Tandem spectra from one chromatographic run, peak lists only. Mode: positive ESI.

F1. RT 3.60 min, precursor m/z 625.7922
	287.055 ... 7
	475.994 ... 4
	477.993 ... 7
	478.989 ... 4
	535.762 ... 9
	536.266 ... 5
	540.008 ... 14
	541.008 ... 10
	616.789 ... 16
	617.290 ... 10
	617.788 ... 5
	622.030 ... 62
	623.033 ... 100
	624.033 ... 16

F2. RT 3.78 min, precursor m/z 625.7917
	393.973 ... 4
	475.999 ... 4
	477.990 ... 6
	535.763 ... 7
	536.263 ... 5
	540.003 ... 11
	541.007 ... 7
	558.018 ... 4
	616.788 ... 11
	617.289 ... 10
	617.790 ... 3
	622.028 ... 58
	623.032 ... 100
	624.034 ... 18

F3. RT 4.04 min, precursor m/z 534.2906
	112.075 ... 7
	145.050 ... 6
	163.063 ... 3
	414.342 ... 14
	415.342 ... 4
	461.741 ... 4
	527.764 ... 100
	528.265 ... 44
	528.767 ... 15
	529.272 ... 4

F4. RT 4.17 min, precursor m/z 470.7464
	85.029 ... 5
	140.104 ... 6
	145.044 ... 5
	162.125 ... 16
	391.187 ... 9
	414.337 ... 8
	432.348 ... 21
	433.351 ... 8
	452.737 ... 11
	453.231 ... 7
	461.743 ... 56
	462.244 ... 37
	462.743 ... 13
	470.749 ... 100

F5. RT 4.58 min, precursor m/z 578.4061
	135.000 ... 4
	161.134 ... 4
	255.211 ... 19
	435.272 ... 5
	560.403 ... 5
	578.407 ... 100

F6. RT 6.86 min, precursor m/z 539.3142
	104.107 ... 9
	184.075 ... 5
	337.268 ... 6
	483.246 ... 37
	484.251 ... 8
	537.304 ... 100

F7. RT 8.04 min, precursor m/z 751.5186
	89.060 ... 2
	751.519 ... 100

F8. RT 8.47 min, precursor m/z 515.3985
	112.028 ... 20
	131.001 ... 9
	149.013 ... 12
	223.049 ... 32
	231.143 ... 63
	240.148 ... 15
	313.204 ... 16
	331.216 ... 49
	332.219 ... 10
	350.258 ... 100
	350.762 ... 51
	351.262 ... 11
	387.242 ... 32
	405.253 ... 19

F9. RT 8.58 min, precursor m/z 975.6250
	261.220 ... 7
	263.242 ... 4
	279.231 ... 48
	297.245 ... 9
	337.273 ... 100
	338.281 ... 19
	353.269 ... 61
	354.272 ... 12
	371.278 ... 30
	372.283 ... 5
	615.499 ... 40
	616.505 ... 17
	633.511 ... 51
	634.508 ... 22

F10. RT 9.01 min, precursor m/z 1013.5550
	337.273 ... 8
	338.276 ... 3
	387.234 ... 2
	388.236 ... 2
	389.225 ... 4
	390.232 ... 2
	650.462 ... 2
	651.449 ... 3
	697.346 ... 2
	733.317 ... 2
	977.582 ... 16
	978.589 ... 10
	979.584 ... 3
	1013.557 ... 100

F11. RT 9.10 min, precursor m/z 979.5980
	184.069 ... 2
	306.277 ... 2
	617.515 ... 2
	683.350 ... 2
	979.595 ... 100

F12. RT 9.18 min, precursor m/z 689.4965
	184.070 ... 8
	409.254 ... 5
	689.496 ... 100

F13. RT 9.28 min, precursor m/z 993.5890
	261.221 ... 13
	263.235 ... 11
	279.233 ... 8
	337.274 ... 100
	338.278 ... 20
	353.269 ... 7
	389.247 ... 54
	390.248 ... 15
	391.243 ... 19
	615.498 ... 9
	651.477 ... 41
	652.478 ... 17
	653.471 ... 20
	654.474 ... 7

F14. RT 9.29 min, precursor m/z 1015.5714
	263.235 ... 2
	337.272 ... 7
	338.277 ... 3
	389.245 ... 2
	390.246 ... 3
	391.244 ... 4
	652.477 ... 2
	653.466 ... 3
	683.352 ... 2
	684.364 ... 2
	979.600 ... 18
	980.596 ... 10
	981.603 ... 5
	1015.570 ... 100

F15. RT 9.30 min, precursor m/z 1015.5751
	184.075 ... 2
	337.275 ... 5
	338.276 ... 3
	389.246 ... 3
	391.248 ... 3
	652.474 ... 2
	653.479 ... 4
	654.480 ... 2
	683.360 ... 3
	699.359 ... 2
	979.595 ... 24
	980.600 ... 13
	981.609 ... 6
	1015.574 ... 100

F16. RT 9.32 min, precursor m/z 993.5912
	261.222 ... 18
	335.257 ... 9
	337.274 ... 100
	338.277 ... 21
	353.268 ... 15
	389.245 ... 67
	390.251 ... 15
	391.243 ... 20
	615.499 ... 18
	616.503 ... 8
	651.475 ... 51
	652.479 ... 23
	653.474 ... 19
	991.561 ... 8

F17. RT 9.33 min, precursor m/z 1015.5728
	261.223 ... 2
	337.276 ... 7
	338.275 ... 3
	389.242 ... 3
	391.245 ... 4
	652.479 ... 4
	653.473 ... 4
	654.480 ... 3
	683.361 ... 7
	979.596 ... 37
	980.602 ... 17
	981.597 ... 6
	982.613 ... 3
	1015.574 ... 100

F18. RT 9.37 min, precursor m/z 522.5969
	184.073 ... 8
	313.274 ... 6
	381.330 ... 4
	522.598 ... 100

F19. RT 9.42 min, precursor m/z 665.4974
	184.076 ... 5
	313.276 ... 5
	353.229 ... 12
	409.257 ... 7
	622.024 ... 8
	665.496 ... 100

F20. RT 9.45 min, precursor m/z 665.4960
	184.072 ... 3
	313.275 ... 3
	353.231 ... 10
	409.257 ... 5
	622.022 ... 4
	663.465 ... 1
	665.497 ... 100

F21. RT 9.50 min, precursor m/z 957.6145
	261.223 ... 11
	279.231 ... 26
	337.274 ... 100
	338.278 ... 26
	353.269 ... 47
	354.273 ... 11
	615.498 ... 43
	616.501 ... 15
	633.508 ... 9
	777.555 ... 11
	778.550 ... 7
	953.582 ... 15
	954.585 ... 28
	955.587 ... 18

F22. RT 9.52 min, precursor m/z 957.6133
	261.221 ... 9
	279.233 ... 14
	280.234 ... 5
	335.258 ... 6
	337.273 ... 100
	338.278 ... 18
	353.269 ... 51
	354.271 ... 9
	515.323 ... 5
	615.497 ... 49
	616.502 ... 21
	633.504 ... 7
	777.549 ... 9
	778.557 ... 5

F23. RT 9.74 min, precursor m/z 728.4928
	184.076 ... 14
	447.296 ... 4
	728.495 ... 100

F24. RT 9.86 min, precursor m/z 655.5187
	95.085 ... 8
	109.103 ... 6
	131.086 ... 6
	179.180 ... 8
	257.227 ... 17
	274.253 ... 24
	334.311 ... 29
	335.317 ... 9
	512.484 ... 53
	513.485 ... 23
	514.485 ... 7
	530.495 ... 100
	531.493 ... 45
	532.495 ... 11

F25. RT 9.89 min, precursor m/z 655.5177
	81.068 ... 5
	95.085 ... 7
	179.181 ... 11
	257.224 ... 12
	274.255 ... 11
	275.254 ... 6
	334.312 ... 22
	335.317 ... 6
	512.483 ... 46
	513.484 ... 21
	514.491 ... 6
	530.496 ... 100
	531.498 ... 41
	532.495 ... 10

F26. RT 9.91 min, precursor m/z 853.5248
	184.073 ... 79
	185.071 ... 6
	337.277 ... 8
	339.273 ... 4
	391.245 ... 7
	521.302 ... 12
	522.313 ... 6
	537.308 ... 7
	817.545 ... 95
	818.546 ... 43
	819.550 ... 9
	851.544 ... 4
	853.520 ... 100

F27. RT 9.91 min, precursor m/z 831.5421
	184.072 ... 33
	263.237 ... 9
	337.275 ... 100
	338.275 ... 17
	353.265 ... 10
	389.245 ... 64
	390.250 ... 10
	391.243 ... 21
	651.479 ... 32
	652.480 ... 15
	653.474 ... 16
	687.634 ... 30
	688.636 ... 17
	829.049 ... 9

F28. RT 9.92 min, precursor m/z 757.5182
	184.073 ... 100
	306.278 ... 5
	757.519 ... 52

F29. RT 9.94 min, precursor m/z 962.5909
	335.256 ... 2
	336.261 ... 1
	337.274 ... 2
	338.278 ... 1
	681.348 ... 6
	682.351 ... 2
	683.362 ... 5
	684.363 ... 2
	962.590 ... 100

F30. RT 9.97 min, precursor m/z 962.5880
	681.351 ... 9
	736.532 ... 9
	901.716 ... 7
	962.592 ... 100

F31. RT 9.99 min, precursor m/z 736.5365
	184.072 ... 4
	733.450 ... 2
	734.449 ... 2
	736.533 ... 100

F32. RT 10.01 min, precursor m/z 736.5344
	124.089 ... 3
	184.075 ... 8
	733.438 ... 2
	736.534 ... 100

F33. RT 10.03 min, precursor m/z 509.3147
	507.338 ... 5
	509.316 ... 100

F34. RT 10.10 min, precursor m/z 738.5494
	184.075 ... 2
	484.327 ... 1
	597.488 ... 3
	598.494 ... 1
	735.456 ... 1
	736.462 ... 1
	738.550 ... 100

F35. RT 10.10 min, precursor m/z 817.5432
	184.074 ... 63
	185.076 ... 4
	186.077 ... 2
	337.273 ... 2
	521.308 ... 9
	522.313 ... 3
	537.305 ... 4
	817.544 ... 100

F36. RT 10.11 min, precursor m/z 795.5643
	184.074 ... 33
	261.220 ... 11
	279.231 ... 24
	335.257 ... 11
	337.273 ... 100
	338.280 ... 24
	353.270 ... 44
	354.270 ... 9
	615.501 ... 28
	616.501 ... 10
	651.541 ... 11
	738.551 ... 53
	739.559 ... 27
	740.558 ... 9

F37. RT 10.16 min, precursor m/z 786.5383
	184.073 ... 100
	185.076 ... 4
	786.540 ... 34

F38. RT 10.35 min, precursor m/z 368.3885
	88.076 ... 2
	144.136 ... 26
	145.144 ... 3
	368.390 ... 100

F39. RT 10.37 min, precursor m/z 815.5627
	184.073 ... 100
	185.075 ... 6
	479.368 ... 5
	505.334 ... 3
	815.558 ... 58

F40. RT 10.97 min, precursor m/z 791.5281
	184.070 ... 6
	511.286 ... 8
	512.295 ... 2
	535.290 ... 10
	536.286 ... 2
	615.491 ... 3
	616.498 ... 2
	789.547 ... 6
	791.528 ... 100

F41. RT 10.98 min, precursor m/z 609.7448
	282.278 ... 5
	313.274 ... 7
	314.277 ... 5
	447.295 ... 6
	563.383 ... 5
	575.508 ... 8
	606.490 ... 8
	607.475 ... 6
	609.744 ... 100

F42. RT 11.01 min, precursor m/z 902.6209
	175.135 ... 6
	233.174 ... 3
	331.219 ... 3
	447.285 ... 3
	505.338 ... 4
	563.385 ... 4
	621.435 ... 3
	737.496 ... 5
	872.607 ... 3
	902.622 ... 100

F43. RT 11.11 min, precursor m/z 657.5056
	656.496 ... 2
	657.404 ... 2
	657.506 ... 100

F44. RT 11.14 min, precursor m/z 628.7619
	99.081 ... 5
	215.145 ... 5
	243.214 ... 5
	279.228 ... 5
	313.275 ... 23
	314.280 ... 7
	319.225 ... 7
	375.249 ... 6
	409.273 ... 7
	505.330 ... 5
	591.493 ... 10
	592.494 ... 6
	625.315 ... 6
	628.760 ... 100

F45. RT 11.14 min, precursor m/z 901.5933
	157.120 ... 5
	200.118 ... 3
	417.249 ... 5
	475.288 ... 5
	591.373 ... 5
	601.524 ... 4
	707.453 ... 10
	765.504 ... 8
	823.524 ... 3
	899.619 ... 6
	901.597 ... 100

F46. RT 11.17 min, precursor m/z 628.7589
	147.117 ... 6
	261.223 ... 5
	279.233 ... 4
	313.274 ... 24
	314.277 ... 6
	319.226 ... 34
	320.226 ... 6
	327.257 ... 4
	335.257 ... 4
	353.269 ... 6
	355.283 ... 5
	375.252 ... 17
	591.498 ... 5
	628.759 ... 100

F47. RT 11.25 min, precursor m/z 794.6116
	793.495 ... 1
	794.421 ... 1
	794.613 ... 100

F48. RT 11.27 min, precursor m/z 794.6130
	793.494 ... 4
	794.470 ... 5
	794.611 ... 100

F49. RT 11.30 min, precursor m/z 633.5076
	321.237 ... 3
	549.409 ... 1
	630.082 ... 2
	630.571 ... 1
	631.491 ... 2
	633.507 ... 100

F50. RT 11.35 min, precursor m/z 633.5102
	321.237 ... 5
	339.289 ... 4
	377.267 ... 4
	378.273 ... 2
	575.435 ... 2
	631.485 ... 3
	633.508 ... 100

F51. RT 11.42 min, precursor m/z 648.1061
	157.101 ... 2
	175.135 ... 3
	351.734 ... 3
	389.251 ... 3
	429.284 ... 2
	438.287 ... 3
	447.289 ... 5
	496.322 ... 3
	505.338 ... 5
	645.495 ... 2
	648.106 ... 100

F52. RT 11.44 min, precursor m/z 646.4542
	117.092 ... 59
	186.121 ... 67
	244.160 ... 47
	313.197 ... 50
	379.235 ... 44
	389.251 ... 52
	438.295 ... 64
	447.295 ... 63
	505.341 ... 62
	563.380 ... 100
	587.469 ... 72
	621.426 ... 74

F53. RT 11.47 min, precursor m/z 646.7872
	371.245 ... 95
	380.236 ... 71
	389.251 ... 99
	438.286 ... 79
	447.287 ... 60
	467.313 ... 98
	467.815 ... 56
	505.334 ... 100
	533.332 ... 55
	621.425 ... 69

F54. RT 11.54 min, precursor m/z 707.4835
	639.497 ... 100
	640.497 ... 53
	641.507 ... 9
	705.566 ... 6

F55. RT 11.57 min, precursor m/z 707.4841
	325.208 ... 4
	639.496 ... 100
	640.501 ... 51
	641.499 ... 10
	705.562 ... 16
	705.794 ... 5
	707.484 ... 4

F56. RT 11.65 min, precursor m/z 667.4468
	389.258 ... 4
	417.243 ... 3
	438.286 ... 3
	447.296 ... 5
	563.375 ... 3
	621.422 ... 4
	667.452 ... 100

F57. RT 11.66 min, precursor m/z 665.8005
	117.094 ... 68
	365.219 ... 57
	409.270 ... 87
	438.288 ... 64
	447.295 ... 81
	467.311 ... 63
	475.286 ... 100
	591.370 ... 72
	651.774 ... 71
	663.468 ... 54

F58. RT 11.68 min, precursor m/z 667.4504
	200.121 ... 4
	380.241 ... 6
	383.313 ... 5
	389.254 ... 3
	409.267 ... 4
	438.285 ... 4
	438.790 ... 4
	467.311 ... 3
	475.288 ... 3
	496.331 ... 3
	533.333 ... 3
	591.367 ... 3
	651.767 ... 3
	667.452 ... 100

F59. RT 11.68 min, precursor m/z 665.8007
	380.746 ... 58
	409.771 ... 56
	423.254 ... 53
	447.287 ... 57
	475.286 ... 64
	505.332 ... 100
	534.328 ... 53
	554.380 ... 52
	591.369 ... 71
	663.481 ... 64

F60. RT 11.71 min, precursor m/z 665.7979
	417.245 ... 55
	438.286 ... 60
	438.789 ... 64
	447.293 ... 80
	452.285 ... 51
	467.310 ... 76
	505.340 ... 100
	563.381 ... 67
	583.399 ... 62
	591.369 ... 54
	651.762 ... 91
	663.465 ... 88

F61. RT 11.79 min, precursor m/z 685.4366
	685.437 ... 100

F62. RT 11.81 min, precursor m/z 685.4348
	609.391 ... 1
	685.435 ... 100

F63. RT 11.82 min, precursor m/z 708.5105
	439.205 ... 9
	495.266 ... 58
	496.269 ... 20
	551.328 ... 98
	552.331 ... 32
	553.334 ... 7
	607.390 ... 100
	608.393 ... 46
	609.399 ... 10
	663.358 ... 3
	663.453 ... 95
	664.456 ... 44
	665.457 ... 8
	708.520 ... 3

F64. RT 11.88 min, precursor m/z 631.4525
	563.466 ... 100
	564.467 ... 38
	565.470 ... 6
	629.471 ... 14

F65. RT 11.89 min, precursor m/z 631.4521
	90.981 ... 4
	519.432 ... 6
	563.464 ... 100
	564.469 ... 46
	565.462 ... 9
	629.475 ... 32

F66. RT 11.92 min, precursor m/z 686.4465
	389.257 ... 4
	394.245 ... 7
	417.249 ... 3
	496.336 ... 3
	626.414 ... 4
	670.781 ... 4
	671.105 ... 6
	686.450 ... 100

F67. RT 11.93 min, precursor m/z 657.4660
	90.978 ... 4
	589.405 ... 5
	589.479 ... 100
	590.484 ... 29
	591.485 ... 13
	654.421 ... 4

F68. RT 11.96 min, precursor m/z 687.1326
	351.227 ... 4
	389.260 ... 4
	409.272 ... 5
	409.782 ... 3
	438.788 ... 6
	452.790 ... 3
	615.495 ... 14
	616.434 ... 4
	616.496 ... 30
	617.506 ... 4
	671.458 ... 3
	685.435 ... 68
	687.136 ... 100

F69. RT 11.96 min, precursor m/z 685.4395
	438.284 ... 6
	475.294 ... 3
	496.342 ... 4
	615.498 ... 100
	616.500 ... 40
	617.501 ... 10
	618.515 ... 3
	621.417 ... 3
	683.442 ... 5
	685.435 ... 48

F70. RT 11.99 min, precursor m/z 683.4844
	607.398 ... 3
	615.497 ... 100
	616.500 ... 53
	617.500 ... 8

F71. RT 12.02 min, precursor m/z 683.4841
	175.130 ... 4
	380.253 ... 4
	438.284 ... 5
	551.342 ... 4
	615.496 ... 100
	616.499 ... 43
	617.502 ... 12

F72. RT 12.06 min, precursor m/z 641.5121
	639.407 ... 5
	641.511 ... 100

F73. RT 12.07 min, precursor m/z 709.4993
	90.975 ... 4
	641.512 ... 100
	642.381 ... 3
	642.516 ... 55
	643.517 ... 10
	663.456 ... 5
	705.799 ... 11
	706.140 ... 7
	706.468 ... 8
	706.799 ... 3

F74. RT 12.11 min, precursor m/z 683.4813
	90.976 ... 4
	313.274 ... 5
	615.497 ... 100
	616.498 ... 44
	617.507 ... 8

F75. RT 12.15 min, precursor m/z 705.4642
	293.214 ... 10
	321.237 ... 12
	322.242 ... 7
	383.311 ... 7
	475.282 ... 6
	510.327 ... 6
	587.457 ... 7
	591.370 ... 6
	641.509 ... 89
	642.517 ... 17
	690.126 ... 7
	702.530 ... 6
	703.547 ... 100
	705.462 ... 69

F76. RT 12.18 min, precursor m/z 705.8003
	321.238 ... 13
	383.320 ... 5
	447.306 ... 6
	481.315 ... 5
	510.825 ... 4
	551.327 ... 4
	587.464 ... 6
	591.369 ... 4
	615.499 ... 6
	641.509 ... 70
	642.518 ... 26
	643.514 ... 4
	703.548 ... 100
	705.798 ... 55

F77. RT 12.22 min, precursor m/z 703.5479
	293.207 ... 4
	321.239 ... 12
	383.316 ... 4
	394.240 ... 5
	411.347 ... 5
	423.267 ... 4
	447.305 ... 9
	587.464 ... 7
	588.473 ... 4
	615.490 ... 7
	690.129 ... 7
	701.529 ... 5
	703.547 ... 100

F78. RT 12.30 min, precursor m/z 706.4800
	293.206 ... 6
	321.240 ... 19
	383.317 ... 10
	409.264 ... 6
	411.351 ... 5
	447.306 ... 11
	467.306 ... 7
	496.333 ... 4
	525.336 ... 4
	525.850 ... 4
	615.500 ... 9
	703.547 ... 88
	704.552 ... 55
	706.485 ... 100

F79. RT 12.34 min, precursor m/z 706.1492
	293.208 ... 5
	321.242 ... 8
	383.317 ... 3
	389.247 ... 5
	447.304 ... 10
	449.313 ... 4
	496.315 ... 5
	615.483 ... 3
	663.448 ... 3
	679.460 ... 4
	703.547 ... 50
	704.490 ... 4
	704.552 ... 25
	706.147 ... 100

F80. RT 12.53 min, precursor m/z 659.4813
	591.496 ... 100
	592.455 ... 5
	592.501 ... 41
	593.499 ... 8
	657.507 ... 23

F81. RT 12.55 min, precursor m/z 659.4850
	90.974 ... 8
	301.210 ... 8
	387.257 ... 5
	591.500 ... 100
	592.501 ... 50
	593.509 ... 7
	657.510 ... 33

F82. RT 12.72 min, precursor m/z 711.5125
	90.976 ... 4
	643.529 ... 100
	644.528 ... 49
	645.536 ... 6
	709.537 ... 10

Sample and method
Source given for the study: food metagenome
Acquired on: maXis
This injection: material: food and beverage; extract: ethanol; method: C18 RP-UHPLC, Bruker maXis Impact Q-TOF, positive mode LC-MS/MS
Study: Global Foodomics dataset 3500
Accession: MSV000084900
